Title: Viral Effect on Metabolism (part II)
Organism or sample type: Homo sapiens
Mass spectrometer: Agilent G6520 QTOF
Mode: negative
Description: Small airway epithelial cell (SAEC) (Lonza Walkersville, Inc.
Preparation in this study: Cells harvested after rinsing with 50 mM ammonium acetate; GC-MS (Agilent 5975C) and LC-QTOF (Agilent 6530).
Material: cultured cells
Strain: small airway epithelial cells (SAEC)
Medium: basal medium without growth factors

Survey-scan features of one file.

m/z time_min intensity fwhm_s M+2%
221.029 0.16 6.4e3 5 -
249.030 0.70 7.6e3 12 -
249.029 1.25 8.4e3 19 -
249.027 1.26 9.0e3 30 -
572.478 1.63 5.0e3 8 -
219.175 1.66 6.0e3 6 -
818.568 1.68 1.7e4 8 -
235.181 1.68 4.5e3 7 -
844.599 1.70 8.8e3 7 -
755.458 1.73 7.6e3 7 -
414.254 1.73 7.5e3 8 -
448.264 1.73 6.9e3 6 -
607.384 1.75 1.5e4 9 -
432.265 1.75 7.4e3 9 -
766.527 1.75 5.4e3 21 -
763.564 1.76 9.9e3 19 -
475.303 1.76 5.7e3 12 -
473.285 1.76 4.9e3 8 -
609.363 1.76 4.8e3 5 -
461.289 1.78 7.0e3 15 -
249.033 1.78 7.0e3 7 -
202.055 1.78 5.9e3 8 -
581.368 1.80 1.5e4 19 -
447.277 1.80 6.0e3 21 -
449.290 1.80 5.9e3 14 -
591.337 1.80 5.6e3 16 36
489.299 1.80 5.0e3 7 -
635.361 1.80 4.8e3 13 -
174.060 1.80 4.7e3 11 -
291.104 1.80 4.3e3 9 -
416.270 1.81 1.7e4 11 -
247.046 1.81 1.4e4 6 -
459.310 1.81 8.8e3 16 -
487.285 1.81 6.7e3 10 -
470.256 1.81 5.0e3 9 -
599.378 1.81 4.5e3 19 -
121.030 1.83 4.5e3 14 -
275.220 1.85 1.0e4 12 -
792.545 1.86 1.6e4 16 -
820.573 1.86 1.4e4 16 -
572.479 1.86 7.0e3 11 -
574.488 1.86 5.1e3 14 31
734.531 1.86 4.3e3 7 80
407.280 1.90 1.3e4 18 13
582.368 1.90 6.2e3 21 -
534.487 1.90 4.5e3 20 -
433.295 1.91 2.8e4 20 -
538.518 1.91 1.1e4 19 -
788.543 1.91 6.3e3 19 -
390.253 1.91 6.2e3 20 -
435.284 1.91 5.1e3 20 -
794.549 1.91 4.4e3 24 -
790.553 1.93 2.1e4 17 -
536.503 1.93 1.8e4 19 -
816.572 1.93 1.7e4 17 -
844.602 1.93 1.2e4 17 74
449.340 1.93 5.8e3 18 -
818.577 1.95 2.5e4 17 -
764.537 1.95 7.9e3 14 -
596.524 1.95 7.9e3 20 -
776.575 1.95 7.5e3 16 101
762.549 1.95 7.3e3 15 -
804.599 1.95 6.2e3 17 72
239.062 1.96 1.3e4 12 -
223.029 1.96 9.0e3 12 -
761.576 1.96 8.5e3 22 -
165.041 1.98 1.2e4 13 -
313.079 1.98 1.0e4 11 19
389.325 1.98 6.8e3 18 -
646.612 1.98 4.8e3 21 -
598.538 2.00 4.5e3 20 -
315.289 2.01 1.2e4 17 -
343.320 2.01 4.2e3 18 -
336.326 2.03 2.0e4 17 6
341.109 2.06 6.8e5 26 3
683.224 2.06 1.4e5 16 8
363.090 2.06 2.8e4 21 -
705.205 2.06 2.5e4 17 9
428.872 2.06 5.5e3 18 -
430.869 2.06 4.4e3 17 -
401.129 2.08 4.2e4 20 5
59.015 2.08 2.4e4 22 -
239.237 2.08 5.4e3 19 -
445.186 2.11 1.7e4 20 -
343.161 2.11 8.0e3 7 19
219.175 2.13 5.1e4 15 -
721.179 2.13 8.3e3 17 -
473.218 2.13 7.2e3 20 -
205.159 2.15 9.7e3 17 -
170.028 2.16 1.4e4 15 -
367.105 2.16 9.8e3 25 -
521.170 2.18 4.6e3 24 -
119.036 2.26 1.4e5 17 -
982.991 2.26 1.0e5 13 -
996.011 2.26 3.1e4 13 5
1040.039 2.26 2.8e4 4 -
1033.988 2.26 2.2e4 14 -
284.267 2.26 1.2e4 14 -
1176.235 2.26 1.1e4 4 -
253.217 2.26 9.5e3 32 -
137.028 2.26 7.7e3 6 -
261.059 2.26 5.9e3 9 -
957.969 2.26 4.7e3 12 -
404.104 2.26 4.7e3 11 -
269.246 2.26 4.6e3 11 -
377.084 2.28 8.5e4 12 39
325.184 2.28 9.1e3 10 -
207.012 2.28 7.9e3 10 -
249.055 2.28 7.9e3 9 -
297.152 2.28 5.5e3 11 -
607.263 2.28 4.9e3 8 -
265.148 2.30 1.2e5 10 6
293.179 2.30 4.0e4 9 7
221.027 2.30 3.5e4 9 -
235.043 2.30 2.1e4 9 7
321.210 2.30 6.2e3 9 24
136.937 2.30 4.4e3 9 -
172.958 2.31 2.0e4 9 -
154.947 2.31 1.4e4 9 9
311.168 2.31 1.0e4 10 13
247.043 2.31 6.1e3 7 -
285.047 2.31 5.1e3 11 -
116.929 2.31 4.7e3 9 -
121.030 2.33 4.9e3 23 -
215.032 2.35 2.8e4 11 37
966.997 2.36 6.7e4 13 3
966.000 2.36 4.1e4 14 -
983.993 2.36 2.0e4 13 -
955.972 2.36 1.3e4 14 -
125.009 2.36 9.1e3 10 15
820.571 2.38 4.3e4 5 18
940.000 2.38 1.9e4 12 -
806.590 2.38 1.4e4 5 -
848.600 2.38 8.7e3 5 -
795.549 2.38 5.1e3 6 -
832.601 2.38 4.6e3 6 -
671.465 2.38 4.4e3 4 -
790.553 2.40 2.9e4 5 -
816.573 2.40 2.1e4 5 -
844.601 2.40 1.9e4 5 -
793.545 2.40 1.6e4 5 -
776.568 2.40 1.2e4 6 -
765.562 2.40 1.1e4 8 -
788.546 2.40 8.3e3 7 -
698.552 2.40 7.3e3 11 -
616.468 2.40 5.7e3 7 -
842.589 2.40 4.2e3 5 -
761.578 2.41 3.1e4 5 -
235.181 2.41 1.4e4 5 -
759.566 2.41 5.7e3 5 -
233.154 2.43 2.0e4 4 -
750.543 2.48 1.8e4 9 -
752.557 2.48 1.7e4 13 27
253.074 2.48 8.6e3 305 -
768.552 2.48 8.3e3 11 -
724.526 2.50 2.8e4 12 -
748.527 2.50 1.2e4 8 -
766.538 2.50 1.0e4 9 -
728.555 2.50 8.4e3 19 -
1066.643 2.50 4.4e3 17 -
1084.654 2.50 4.3e3 18 -
742.537 2.51 4.0e4 13 -
726.541 2.51 2.3e4 15 -
722.511 2.51 1.6e4 10 -
740.522 2.51 1.3e4 11 -
363.090 2.53 2.1e4 66 -
712.492 2.55 5.3e3 10 -
714.506 2.56 3.8e4 10 -
716.520 2.56 2.5e4 12 13
698.511 2.56 2.5e4 11 -
696.496 2.56 8.0e3 10 -
402.132 2.56 6.1e3 66 -
1040.627 2.56 4.2e3 15 -
700.527 2.58 6.1e4 13 13
672.495 2.58 3.0e4 10 19
688.489 2.58 1.6e4 9 15
686.476 2.58 9.8e3 9 -
1056.624 2.58 4.9e3 14 -
1014.612 2.63 5.8e3 11 29
1042.643 2.65 1.3e4 13 25
1068.658 2.65 4.5e3 17 -
794.950 2.66 4.2e3 10 -
705.206 2.68 1.0e4 63 -
721.179 2.71 4.8e3 61 -
388.153 2.75 6.3e3 7 -
285.100 2.78 2.3e4 375 -
506.288 2.80 1.2e4 10 -
823.547 2.80 7.0e3 9 -
821.533 2.81 6.7e3 8 -
825.561 2.81 6.1e3 9 -
799.547 2.83 5.5e4 8 -
797.532 2.83 5.1e4 9 -
795.517 2.83 2.2e4 9 -
489.277 2.83 5.3e3 13 -
1115.649 2.85 6.2e3 9 -
793.502 2.85 4.7e3 10 -
773.533 2.86 2.1e5 9 18
771.517 2.86 9.9e4 9 -
769.501 2.86 2.3e4 9 -
767.487 2.86 5.2e3 10 -
